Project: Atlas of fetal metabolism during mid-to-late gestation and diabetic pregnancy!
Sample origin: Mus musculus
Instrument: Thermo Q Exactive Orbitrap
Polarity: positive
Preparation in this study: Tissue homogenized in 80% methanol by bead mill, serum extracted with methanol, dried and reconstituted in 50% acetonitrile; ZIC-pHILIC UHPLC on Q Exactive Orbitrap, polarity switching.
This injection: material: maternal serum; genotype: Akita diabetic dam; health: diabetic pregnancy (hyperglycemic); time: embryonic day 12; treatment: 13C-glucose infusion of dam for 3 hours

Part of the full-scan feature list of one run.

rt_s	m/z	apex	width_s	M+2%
11	167.1537	3.0e4	27	-
21	338.8826	3.9e3	28	-
35	424.3612	3.9e3	17	-
39	212.1252	3.7e4	18	-
39	239.1278	4.9e3	51	-
39	123.1166	4.7e3	58	-
42	212.1749	5.8e4	41	-
42	212.0154	2.5e4	21	-
42	262.1226	6.1e3	65	-
42	278.0829	5.7e3	58	-
42	238.1988	3.9e3	31	-
45	157.1694	4.4e4	62	-
45	213.0642	6.1e3	55	-
45	405.2210	4.6e3	55	-
45	134.0807	4.6e3	51	-
45	175.1071	3.9e3	17	-
45	344.8904	3.9e3	20	-
49	212.1380	1.3e4	58	-
49	104.0828	6.9e3	20	-
49	234.0639	5.4e3	51	-
49	382.0387	5.0e3	58	-
49	435.0372	4.4e3	37	-
52	212.0516	1.7e4	44	-
52	478.0264	5.1e3	55	-
52	236.0804	5.1e3	37	-
52	216.1950	4.6e3	62	-
52	113.0596	4.6e3	41	-
52	295.1642	4.6e3	20	-
55	410.1817	4.5e3	41	-
59	212.0654	1.5e4	41	-
59	239.1480	5.3e3	55	-
59	211.0663	4.7e3	27	-
59	268.1530	4.2e3	27	-
62	212.0615	6.7e4	71	-
62	212.1786	3.5e4	24	-
62	193.0010	5.0e3	17	-
62	218.1015	4.7e3	27	-
62	231.0497	4.7e3	27	-
66	212.0117	5.1e4	41	-
66	212.1048	4.3e4	27	-
66	233.9812	4.9e3	24	-
66	138.0909	3.8e3	51	-
69	202.0678	9.9e3	41	-
69	207.1330	6.8e3	41	-
69	335.1561	5.7e3	55	-
69	234.1142	5.2e3	20	-
69	118.0519	5.2e3	31	-
69	243.1368	5.1e3	31	-
69	229.1984	4.2e3	24	-
69	150.0757	4.1e3	24	-
69	149.0592	3.9e3	27	-
72	274.1749	2.5e4	68	-
72	283.1639	5.8e3	58	-
72	210.0714	5.4e3	62	-
76	212.1285	5.9e4	44	-
85	504.0157	3.8e5	12	-
85	359.7323	3.7e5	12	-
85	309.5232	2.9e5	12	-
85	288.9379	2.9e5	12	-
85	317.1947	2.5e5	12	-
88	407.2628	3.5e5	17	-
88	422.5908	3.5e5	12	-
88	433.7805	3.4e5	11	-
88	484.7861	3.3e5	17	-
88	404.2491	2.5e5	12	-
88	391.7440	2.4e5	14	-
88	126.0790	2.1e5	12	-
91	540.0267	3.7e5	17	-
91	384.2642	3.4e5	19	-
91	87.3990	2.7e5	22	-
91	772.5824	2.6e5	14	-
91	90.1772	2.6e5	17	-
91	792.5508	2.4e5	11	-
94	325.3200	3.6e5	56	-
94	804.5512	3.4e5	11	-
94	91.2854	3.4e5	22	-
94	419.3138	3.3e5	54	-
94	149.0227	2.7e5	22	-
94	522.2462	2.6e5	11	-
96	820.5814	3.8e5	22	-
96	212.2001	3.5e5	30	-
96	296.2659	3.4e5	16	-
96	135.0800	3.4e5	36	-
96	438.3773	3.3e5	14	-
96	323.3042	3.1e5	19	-
96	506.2526	3.0e5	14	-
96	71.0848	2.8e5	14	-
96	326.3043	2.7e5	19	-
96	81.0692	2.4e5	30	-
96	95.0844	1.9e5	11	-
99	281.1392	3.5e5	25	-
99	125.0958	3.5e5	36	-
99	484.3132	2.9e5	22	-
99	297.2341	2.3e5	16	-
99	444.3302	2.3e5	16	-
99	149.1320	2.0e5	22	-
102	561.8871	3.5e5	25	-
102	564.9084	3.2e5	30	-
102	118.0649	3.0e5	33	-
102	123.1165	2.8e5	16	-
102	135.1163	2.6e5	22	-
102	537.6698	2.6e5	14	-
102	297.3452	2.5e5	19	-
102	70.0658	2.2e5	19	-
104	292.2387	3.8e5	14	-
104	479.4554	3.6e5	19	-
104	281.1010	3.6e5	27	-
104	224.2000	3.5e5	33	-
104	216.1587	3.2e5	25	-
104	143.1062	3.2e5	34	-
104	318.1900	2.8e5	22	-
104	113.0596	2.5e5	30	-
107	157.0854	3.6e5	19	-
107	478.2911	3.5e5	19	-
107	336.2006	3.3e5	17	-
107	288.1794	2.3e5	31	-
107	223.1142	2.2e5	11	-
107	165.1632	2.0e5	14	-
110	244.1903	3.8e5	11	-
110	203.1383	3.5e5	14	-
110	204.1223	3.5e5	22	-
110	424.3402	3.5e5	16	-
110	468.3072	2.9e5	22	-
110	213.1477	2.4e5	22	-
110	362.2159	2.4e5	11	-
110	258.2701	1.9e5	22	-
113	264.2081	3.7e5	11	-
113	251.1796	3.6e5	17	-
113	628.4911	3.2e5	20	-
113	875.7839	2.5e5	69	-
113	292.1740	2.4e5	17	-
113	222.0938	2.3e5	14	-
115	300.1794	3.3e5	14	-
115	292.1911	3.0e5	17	-
115	89.0599	2.3e5	17	-
115	117.0909	2.2e5	11	-
118	244.1536	3.5e5	20	-
118	121.1009	3.2e5	28	-
118	230.1387	2.5e5	36	-
118	140.1065	2.4e5	20	-
118	167.1061	2.3e5	35	-
118	226.1431	2.2e5	20	-
124	280.2292	2.0e5	26	-
127	385.3409	3.2e5	43	-
127	342.3101	2.8e5	39	-
127	311.3043	2.3e5	18	-
127	231.0579	1.4e5	18	-
127	393.3458	1.2e5	14	-
130	383.3255	2.6e5	30	-
130	313.3200	2.6e5	36	-
130	876.7950	2.0e5	43	-
130	898.7804	1.3e5	37	-
130	171.1201	1.2e5	55	-
133	146.1171	3.4e5	27	-
133	197.0930	2.4e5	27	-
133	162.1120	2.2e5	40	-
133	920.7667	1.3e5	27	-
133	217.1540	1.3e5	33	-
133	896.7656	1.1e5	31	-
133	146.0596	8.8e4	27	-
135	173.1280	3.8e5	31	-
135	100.0759	3.7e5	31	-
135	156.1015	2.9e5	46	-
135	922.7807	1.3e5	27	-
135	519.3240	1.1e5	24	-
135	426.3200	6.6e4	22	-
139	202.0525	2.3e5	40	-
139	590.3581	2.0e5	49	-
139	900.7968	1.1e5	43	-
139	183.1123	1.0e5	24	-
139	245.0372	1.0e5	18	-
142	158.0807	2.5e5	62	-
142	180.0649	1.7e5	47	-
142	190.0492	1.2e5	50	-
142	203.1270	1.0e5	40	-
142	400.2426	8.3e4	139	-
142	214.1543	7.9e4	34	-
142	332.3299	6.1e4	31	-
145	192.1857	2.8e5	19	-
145	86.0604	2.2e5	28	-
145	280.3103	1.3e5	22	-
145	132.1016	1.1e5	49	-
145	220.1360	7.3e4	51	-
145	144.9818	6.5e4	125	-
145	257.1485	5.3e4	125	-
145	143.0811	4.9e4	38	-
145	383.2160	4.3e4	128	-
148	877.7989	1.1e5	40	-
148	323.1089	6.6e4	34	-
151	124.0966	9.3e4	35	-
151	127.0500	9.0e4	31	-
154	404.3256	2.4e5	22	-
154	123.0910	2.0e5	16	-
154	123.0693	1.7e5	35	-
154	136.0389	1.7e5	25	-
154	609.3429	1.3e5	22	-
154	124.0522	1.2e5	22	-
154	402.3097	7.5e4	19	-
154	177.0653	7.5e4	32	-
154	107.0703	6.9e4	22	-
